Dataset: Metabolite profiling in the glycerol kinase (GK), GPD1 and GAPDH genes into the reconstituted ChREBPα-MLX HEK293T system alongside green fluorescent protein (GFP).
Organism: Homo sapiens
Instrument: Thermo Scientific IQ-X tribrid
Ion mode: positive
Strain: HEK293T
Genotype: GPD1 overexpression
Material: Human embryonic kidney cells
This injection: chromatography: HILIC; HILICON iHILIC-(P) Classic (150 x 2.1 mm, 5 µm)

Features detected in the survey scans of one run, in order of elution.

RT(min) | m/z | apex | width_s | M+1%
5.81 | 83.060 | 4.0e5 | 11 | -
5.81 | 499.058 | 3.8e5 | 9 | -
5.81 | 136.062 | 3.6e5 | 50 | -
5.81 | 102.128 | 3.5e5 | 33 | -
5.81 | 338.051 | 3.2e5 | 17 | -
5.81 | 229.155 | 3.0e5 | 11 | -
5.81 | 497.061 | 2.8e5 | 9 | -
5.81 | 285.048 | 2.7e5 | 9 | -
5.81 | 124.087 | 2.6e5 | 33 | -
5.81 | 607.062 | 2.6e5 | 6 | -
5.81 | 501.055 | 2.6e5 | 9 | -
5.81 | 88.112 | 2.5e5 | 33 | -
5.81 | 446.055 | 2.5e5 | 9 | -
5.81 | 444.058 | 2.3e5 | 9 | -
5.81 | 605.065 | 2.3e5 | 8 | -
5.81 | 552.061 | 2.1e5 | 9 | 55
5.81 | 283.051 | 1.9e5 | 9 | -
5.81 | 90.091 | 1.9e5 | 33 | -
5.81 | 287.045 | 1.8e5 | 9 | -
5.81 | 215.139 | 1.8e5 | 18 | -
5.81 | 208.170 | 1.7e5 | 35 | -
5.81 | 181.038 | 1.6e5 | 12 | -
5.81 | 279.094 | 1.6e5 | 9 | 21
5.81 | 247.167 | 1.4e5 | 9 | -
5.81 | 550.064 | 1.3e5 | 11 | -
5.81 | 721.056 | 1.3e5 | 11 | -
5.81 | 88.076 | 1.2e5 | 33 | -
5.81 | 167.082 | 1.1e5 | 11 | -
5.81 | 74.060 | 1.1e5 | 23 | -
5.81 | 241.082 | 1.0e5 | 8 | -
5.81 | 132.066 | 1.0e5 | 20 | -
5.81 | 133.061 | 9.9e4 | 23 | -
5.81 | 874.075 | 9.8e4 | 8 | 60
5.81 | 495.064 | 9.8e4 | 8 | -
5.81 | 202.180 | 9.7e4 | 14 | -
5.81 | 146.081 | 9.6e4 | 11 | -
5.81 | 148.061 | 9.3e4 | 21 | -
5.81 | 200.176 | 9.2e4 | 6 | -
5.81 | 306.264 | 9.0e4 | 9 | -
5.81 | 88.064 | 8.3e4 | 11 | -
5.81 | 234.098 | 6.7e4 | 8 | -
5.81 | 166.098 | 6.6e4 | 30 | -
5.81 | 296.065 | 6.3e4 | 8 | -
5.81 | 147.113 | 5.9e4 | 11 | -
5.81 | 298.022 | 5.8e4 | 9 | -
5.81 | 133.080 | 5.8e4 | 39 | -
5.81 | 103.956 | 5.7e4 | 9 | -
5.81 | 200.184 | 5.6e4 | 11 | -
5.81 | 737.991 | 5.4e4 | 11 | -
5.81 | 687.216 | 5.0e4 | 6 | -
5.81 | 289.041 | 4.9e4 | 9 | -
5.81 | 446.136 | 4.6e4 | 6 | -
5.81 | 138.066 | 4.5e4 | 33 | -
5.81 | 313.176 | 4.4e4 | 17 | -
5.81 | 115.123 | 4.3e4 | 12 | -
5.81 | 79.007 | 4.2e4 | 11 | -
5.81 | 223.075 | 3.8e4 | 11 | -
5.81 | 338.342 | 3.7e4 | 20 | -
5.81 | 248.113 | 3.6e4 | 24 | -
5.83 | 179.041 | 5.7e5 | 11 | -
5.83 | 274.076 | 5.0e5 | 9 | -
5.83 | 141.066 | 4.4e5 | 9 | 10
5.83 | 261.091 | 3.8e5 | 8 | -
5.83 | 340.048 | 2.9e5 | 12 | -
5.83 | 128.071 | 2.7e5 | 38 | -
5.83 | 707.077 | 2.5e5 | 9 | -
5.83 | 660.065 | 2.4e5 | 9 | -
5.83 | 658.068 | 2.3e5 | 11 | -
5.83 | 289.238 | 2.3e5 | 33 | 28
5.83 | 609.059 | 1.9e5 | 11 | -
5.83 | 217.082 | 1.9e5 | 15 | -
5.83 | 367.151 | 1.8e5 | 8 | -
5.83 | 448.052 | 1.7e5 | 9 | -
5.83 | 339.338 | 1.7e5 | 5 | -
5.83 | 173.092 | 1.7e5 | 18 | -
5.83 | 662.062 | 1.6e5 | 12 | -
5.83 | 156.077 | 1.6e5 | 12 | -
5.83 | 603.067 | 1.5e5 | 11 | -
5.83 | 336.054 | 1.5e5 | 21 | -
5.83 | 129.102 | 1.4e5 | 8 | -
5.83 | 503.052 | 1.4e5 | 9 | -
5.83 | 393.052 | 1.3e5 | 11 | -
5.83 | 273.080 | 1.2e5 | 8 | -
5.83 | 733.998 | 1.2e5 | 11 | -
5.83 | 371.316 | 1.2e5 | 8 | -
5.83 | 871.078 | 1.1e5 | 8 | 37
5.83 | 121.966 | 1.1e5 | 36 | -
5.83 | 656.071 | 1.1e5 | 11 | -
5.83 | 732.000 | 1.1e5 | 11 | -
5.83 | 308.092 | 1.1e5 | 14 | -
5.83 | 114.055 | 1.1e5 | 35 | -
5.83 | 556.056 | 1.0e5 | 9 | -
5.83 | 735.994 | 1.0e5 | 9 | -
5.83 | 270.134 | 1.0e5 | 8 | -
5.83 | 182.191 | 9.9e4 | 14 | -
5.83 | 342.045 | 9.9e4 | 17 | -
5.83 | 551.063 | 9.0e4 | 9 | -
5.83 | 210.076 | 8.2e4 | 8 | -
5.83 | 245.150 | 8.2e4 | 36 | -
5.83 | 442.061 | 8.2e4 | 11 | -
